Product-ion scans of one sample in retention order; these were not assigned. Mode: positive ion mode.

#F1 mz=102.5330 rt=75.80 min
mz,intensity
56.9654,100
59.0609,12
70.0131,39
79.0184,50
88.0233,5

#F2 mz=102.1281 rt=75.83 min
mz,intensity
56.9654,100
61.0079,11
70.0130,44
79.0183,47
88.0234,10
102.1279,14

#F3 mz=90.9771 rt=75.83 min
mz,intensity
65.0389,36
73.0845,100
80.0986,17

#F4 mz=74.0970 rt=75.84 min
mz,intensity
56.0502,42
57.0341,16
57.0454,3
74.0969,100

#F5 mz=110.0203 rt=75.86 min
mz,intensity
69.0453,12
72.9375,4
77.9992,51
87.0044,100
96.0097,6
110.0200,5

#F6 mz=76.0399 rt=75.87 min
mz,intensity
58.0294,15
58.0658,100
59.0372,92
76.0398,94

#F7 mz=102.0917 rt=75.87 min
mz,intensity
56.9654,100
61.0080,7
70.0131,37
79.0183,47
88.0233,8
102.0914,4

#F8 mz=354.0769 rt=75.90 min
mz,intensity
62.9824,14
72.0810,7
104.0084,9
104.9925,21
132.9871,96
146.0186,8
172.0346,8
216.0234,15
226.0688,9
244.0785,43
336.0650,26
354.0764,100

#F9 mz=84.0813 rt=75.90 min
mz,intensity
55.0549,1
56.0501,22
57.0535,1
67.0548,2
84.0811,100

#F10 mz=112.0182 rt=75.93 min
mz,intensity
56.9655,4
68.0080,4
69.0453,9
70.0657,4
79.9970,10
88.0045,5
89.0023,100
95.0243,24
98.0075,22
112.0179,8

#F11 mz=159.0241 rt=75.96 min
mz,intensity
56.9654,17
58.9611,56
76.9284,13
76.9334,58
90.9769,44
94.9438,13
97.9916,71
115.0467,14
116.0020,51
117.9596,100
117.9975,16
134.0124,19
136.0082,21
139.0177,13

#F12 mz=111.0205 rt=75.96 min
mz,intensity
56.9655,11
60.0451,6
78.9993,17
79.0183,8
88.0046,100
97.0098,25

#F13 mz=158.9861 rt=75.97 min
mz,intensity
56.9654,15
58.9611,57
76.9284,13
76.9334,53
90.9770,46
94.9438,16
97.9916,75
115.0470,18
116.0020,51
117.9596,100
117.9976,13
134.0124,19
135.9701,14
136.0081,19

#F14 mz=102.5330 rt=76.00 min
mz,intensity
56.9654,100
59.0609,8
61.0080,7
69.8788,10
70.0131,36
79.0183,46
88.0235,6

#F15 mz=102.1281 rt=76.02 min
mz,intensity
56.9654,100
61.0080,8
70.0131,32
79.0183,50
88.0232,6
102.1279,13

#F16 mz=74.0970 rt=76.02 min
mz,intensity
56.0502,41
57.0342,16
57.0454,4
74.0969,100

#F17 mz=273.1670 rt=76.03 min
mz,intensity
53.0461,3
58.9610,10
62.9821,3
64.9779,4
84.9598,4
124.0864,3
187.0312,3
244.2715,3
253.9862,3
273.1664,100

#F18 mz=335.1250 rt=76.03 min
mz,intensity
56.9654,6
62.9820,5
64.9778,5
70.9278,4
73.0366,4
183.9123,4
216.9220,8
266.8989,21
271.1555,5
335.1230,100

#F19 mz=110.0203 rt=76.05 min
mz,intensity
69.0453,11
72.9376,4
77.9992,50
87.0044,100
96.0095,4
110.0202,5

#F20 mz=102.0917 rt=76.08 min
mz,intensity
56.9654,100
61.0078,6
70.0131,44
79.0183,45

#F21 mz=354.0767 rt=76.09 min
mz,intensity
62.9824,14
104.0086,7
104.9924,20
132.9870,85
146.0188,10
216.0243,15
226.0682,11
244.0789,35
336.0655,25
354.0764,100

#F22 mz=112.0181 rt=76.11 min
mz,intensity
56.9655,4
69.0453,9
70.0656,5
79.9971,13
88.0047,4
89.0023,100
95.0243,25
98.0075,22
112.0182,6

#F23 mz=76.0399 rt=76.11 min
mz,intensity
58.0294,15
58.0658,100
59.0372,82
76.0398,94

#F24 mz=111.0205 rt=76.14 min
mz,intensity
56.9654,12
60.0451,6
78.9994,18
79.0182,8
83.0606,5
88.0045,100
97.0097,22
111.0203,5

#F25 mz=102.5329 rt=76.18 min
mz,intensity
56.9654,100
59.0610,7
61.0079,12
70.0130,39
79.0184,37
88.0235,10

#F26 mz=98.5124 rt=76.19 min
mz,intensity
56.0502,11
56.9654,100
57.0454,9
58.0293,6
70.0657,10
71.0608,5
81.0452,8
82.0657,10

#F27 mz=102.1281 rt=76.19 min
mz,intensity
56.9655,100
61.0080,8
70.0131,49
79.0183,45
88.0233,7
102.1280,12

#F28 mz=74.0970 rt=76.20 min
mz,intensity
56.0502,41
57.0342,16
57.0454,3
74.0969,100

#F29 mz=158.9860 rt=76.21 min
mz,intensity
56.9654,18
58.9611,54
76.9285,13
76.9334,50
90.9770,42
94.9438,15
97.9916,71
115.0468,17
116.0020,49
117.9596,100
117.9974,12
134.0123,18
136.0080,18
139.0177,14

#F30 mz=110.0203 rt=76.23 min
mz,intensity
69.0453,16
77.9992,48
87.0044,100
110.0201,6

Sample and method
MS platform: Q Exactive Plus
Run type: blank
Dataset: acute stage Chagas disease carnitine treatment, large intestine (negative mode)
